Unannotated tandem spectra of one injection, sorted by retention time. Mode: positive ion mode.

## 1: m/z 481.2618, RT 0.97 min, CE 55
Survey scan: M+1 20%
strong (>30%): 481.2623
medium (5-30%): 140.9715 210.0500
weak (<5%): 57.8927 63.0232 64.9107 70.9398 70.9419 70.9893 77.0316 159.8865 159.8939 159.9985 168.9135 180.9641 207.1698 236.1649

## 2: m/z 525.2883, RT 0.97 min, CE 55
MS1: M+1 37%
strong (>30%): 525.2886
medium (5-30%): 159.9981 184.9799
weak (<5%): 71.9228 74.1060 77.0019 104.9432 122.0775 219.8925 230.0025 253.0166 292.8404 304.8737

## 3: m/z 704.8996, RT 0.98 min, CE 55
strong (>30%): 159.9982
medium (5-30%): 90.9772 161.0017

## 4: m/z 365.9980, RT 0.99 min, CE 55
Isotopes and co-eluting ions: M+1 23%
strong (>30%): 159.9983
medium (5-30%): 161.0017

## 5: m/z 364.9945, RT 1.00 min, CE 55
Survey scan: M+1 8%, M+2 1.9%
strong (>30%): 159.9983

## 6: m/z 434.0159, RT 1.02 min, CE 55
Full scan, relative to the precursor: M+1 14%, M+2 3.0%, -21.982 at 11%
strong (>30%): 159.9982

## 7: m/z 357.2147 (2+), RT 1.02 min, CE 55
strong (>30%): 81.0705 84.0814 99.0445 102.0918 114.5655 115.0393 123.1171 143.0942 145.0496 159.0653 159.9982 202.1074 216.1231
medium (5-30%): 55.0186 57.0707 58.0659 64.5579 67.0550 70.0659 79.0549 82.0739 85.0654 87.0448 95.0860 101.0239 124.1205 126.0552 140.1434 143.5960 146.0529 156.1021 160.0687 203.1109 217.1268 228.1228 242.1388

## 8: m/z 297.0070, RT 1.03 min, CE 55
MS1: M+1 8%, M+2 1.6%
strong (>30%): 159.9983
weak (<5%): 202.4241

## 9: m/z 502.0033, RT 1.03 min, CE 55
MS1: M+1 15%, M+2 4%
strong (>30%): 159.9982
weak (<5%): 161.0016

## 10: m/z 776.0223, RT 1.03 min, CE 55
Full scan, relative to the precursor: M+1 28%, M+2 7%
strong (>30%): 159.9982

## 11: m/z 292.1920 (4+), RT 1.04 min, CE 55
strong (>30%): 81.0705 84.0814 99.0445 102.0918 123.1171 143.0942 145.0497 202.1075
medium (5-30%): 85.0654 95.0861 101.0239 114.5655 115.0393 124.1206 126.0553 128.1072 159.0653 162.0764 169.0973 202.0869 203.1112 216.1233 227.1394 228.1236 245.1497 302.1968 304.8748 324.2176
weak (<5%): 140.1435 143.5959 146.0530 193.1386

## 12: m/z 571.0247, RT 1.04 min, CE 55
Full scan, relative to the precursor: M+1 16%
strong (>30%): 159.9982

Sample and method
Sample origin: Bacteroides fragilis
MS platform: Thermo Q-Exactive HF
Preparation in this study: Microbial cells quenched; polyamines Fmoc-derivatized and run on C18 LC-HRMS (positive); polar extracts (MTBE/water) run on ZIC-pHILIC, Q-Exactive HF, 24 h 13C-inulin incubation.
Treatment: 13C-labelled inulin tracer
Material: microbial cells
Time: 24 h
Method: Fmoc-derivatization-LC-HRMS
Strain: ATCC 25285
Dataset: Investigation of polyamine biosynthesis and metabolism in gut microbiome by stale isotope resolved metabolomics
